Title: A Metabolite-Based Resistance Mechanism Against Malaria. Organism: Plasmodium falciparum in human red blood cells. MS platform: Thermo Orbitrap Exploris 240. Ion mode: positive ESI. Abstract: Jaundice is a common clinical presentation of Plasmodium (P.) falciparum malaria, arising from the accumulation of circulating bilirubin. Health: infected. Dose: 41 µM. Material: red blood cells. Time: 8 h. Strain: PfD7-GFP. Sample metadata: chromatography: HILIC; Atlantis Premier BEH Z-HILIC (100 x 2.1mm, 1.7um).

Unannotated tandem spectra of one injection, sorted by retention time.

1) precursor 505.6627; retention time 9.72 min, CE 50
61.0774,66
239.1067,98
247.0906,100
296.0238,92
359.9773,63

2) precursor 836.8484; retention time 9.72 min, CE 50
239.1065,100
240.1091,31
255.2197,30
284.7337,28

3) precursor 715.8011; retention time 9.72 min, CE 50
88.0754,5
112.0996,2
131.1177,11
152.0371,3
239.1057,100
240.1090,8

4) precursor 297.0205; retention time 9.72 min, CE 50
59.0603,100
125.0704,5
239.1060,20
297.0213,35

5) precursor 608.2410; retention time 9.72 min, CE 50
85.9354,85
123.8495,92
143.8547,87
205.1781,85
336.2689,84
357.2221,98
365.0660,85
463.1369,87
463.2134,100
490.1188,88
505.2579,86
553.5173,93
571.2812,88
603.7292,99

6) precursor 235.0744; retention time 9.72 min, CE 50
126.0787,100
162.7974,39
205.0650,39
220.0162,41
235.0732,82

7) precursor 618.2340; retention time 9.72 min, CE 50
97.1312,92
98.1303,79
153.6834,79
191.2538,87
228.4266,100

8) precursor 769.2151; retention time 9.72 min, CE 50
128.9320,23
145.1463,23
157.1338,28
263.0103,27
292.0249,34
293.0261,100
531.1249,59
572.8043,24

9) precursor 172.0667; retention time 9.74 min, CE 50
60.0566,100
77.0276,81
131.9502,47
169.8084,49

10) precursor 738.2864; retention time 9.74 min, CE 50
157.1345,6
182.8370,6
261.0879,100
262.0909,60
263.0840,46
264.0885,22
582.8621,6

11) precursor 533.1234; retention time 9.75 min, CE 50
234.9684,3
264.9794,4
293.0093,5
295.0254,100
336.0522,7
533.1237,6

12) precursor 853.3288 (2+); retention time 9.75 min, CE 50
197.9350,4
239.1060,100
263.5516,4
277.0605,50
515.1530,14
864.1677,4
922.9328,4
1041.7646,4

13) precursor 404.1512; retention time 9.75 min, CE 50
141.9767,17
186.9926,17
239.1058,100
315.6582,17
318.9988,19

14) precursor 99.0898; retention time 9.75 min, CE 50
68.9854,75
76.0677,66
82.0291,63
99.0919,100

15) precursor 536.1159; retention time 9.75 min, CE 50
83.0046,3
108.8648,3
192.8163,3
295.0256,4
296.0241,49
297.0224,53
298.0221,100
337.0518,4
338.0468,4
339.0497,6
346.6532,3
440.4246,3
536.1238,14

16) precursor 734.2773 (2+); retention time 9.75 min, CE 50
173.9975,16
185.6557,14
186.2924,15
233.5846,16
239.1059,36
240.1075,17
245.6470,15
261.0871,100
283.2374,17
515.1459,19
518.1526,18
544.6273,16
883.9944,15
1352.4240,19

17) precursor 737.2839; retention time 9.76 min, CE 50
157.1334,4
261.0878,100

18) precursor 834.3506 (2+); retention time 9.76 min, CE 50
217.0448,4
239.1060,100
240.1062,6
335.0335,5
495.4904,5
825.2556,5
1484.8755,5

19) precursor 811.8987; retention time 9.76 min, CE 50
92.5929,90
98.8391,100
171.3962,96
175.3785,91
419.8797,95
698.3181,98

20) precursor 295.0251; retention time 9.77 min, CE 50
58.1857,5
58.3394,5
77.7677,6
148.4319,5
264.9787,6
293.0110,7
295.0252,100

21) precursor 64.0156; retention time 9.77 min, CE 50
42.6217,100

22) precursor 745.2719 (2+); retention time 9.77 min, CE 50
153.7105,15
180.2379,16
188.8298,17
261.0868,100
277.0618,39
286.7391,18
321.8411,17
423.1112,20
617.6487,16
1280.2201,19

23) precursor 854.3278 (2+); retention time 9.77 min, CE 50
178.7611,7
228.4210,10
239.1059,100
240.1086,10
241.1049,6
277.0618,52
278.0652,8
358.9595,7
497.1423,8
498.1454,14
515.1488,19
557.1654,26
616.1740,36
1044.4758,7

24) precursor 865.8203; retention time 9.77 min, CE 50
261.0876,100
262.0895,17
277.0608,41

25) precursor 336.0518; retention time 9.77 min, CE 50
51.5165,74
69.7664,88
79.4247,83
196.3726,100

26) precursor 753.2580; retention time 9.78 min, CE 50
277.0610,100
295.0643,4
318.0801,2
515.1506,13

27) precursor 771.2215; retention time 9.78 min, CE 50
235.9667,3
265.9772,2
294.0090,4
295.0256,28
296.0236,100
337.0499,5
533.1288,3
534.1227,28

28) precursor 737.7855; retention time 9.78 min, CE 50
157.1334,4
261.0878,100
262.0907,6

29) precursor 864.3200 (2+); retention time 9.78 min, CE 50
170.8705,7
261.0873,100
277.0617,70
672.3115,9
936.4410,10

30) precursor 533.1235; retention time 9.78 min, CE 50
235.9673,3
267.9756,5
295.0238,4
296.0241,47
297.0223,48
298.0215,100
337.0513,4
339.0494,6
514.6973,2
